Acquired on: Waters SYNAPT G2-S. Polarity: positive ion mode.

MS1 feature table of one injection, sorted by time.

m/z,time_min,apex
428.1934,6.08,4.5e3
510.1761,6.08,3.7e3
309.2171,6.08,3.2e3
466.1491,6.08,3.2e3
598.2251,6.08,3.0e3
736.3760,6.08,2.9e3
146.0277,6.08,2.0e3
598.3327,6.08,1.9e3
780.4010,6.08,1.6e3
340.1425,6.08,1.5e3
250.1386,6.08,1.4e3
111.0922,6.08,1.1e3
780.1479,6.08,1.1e3
286.3102,6.08,8.2e2
143.1182,6.08,7.3e2
164.0571,6.16,8.8e3
246.1235,6.16,8.0e3
384.1692,6.16,7.0e3
478.2603,6.16,5.3e3
118.0866,6.16,5.3e3
460.2502,6.16,5.2e3
230.2476,6.16,4.6e3
266.1388,6.16,3.4e3
393.2389,6.16,2.1e3
124.0246,6.16,1.9e3
321.1307,6.16,1.9e3
570.2452,6.16,1.8e3
182.1904,6.16,1.3e3
144.1023,6.16,1.3e3
273.1667,6.16,9.9e2
385.2728,6.22,6.8e3
358.1688,6.22,4.6e3
441.2158,6.22,4.1e3
141.0666,6.22,3.7e3
402.1588,6.22,3.6e3
231.0853,6.22,2.9e3
127.1234,6.22,2.5e3
365.1562,6.22,2.0e3
165.1022,6.22,1.8e3
221.1389,6.22,1.7e3
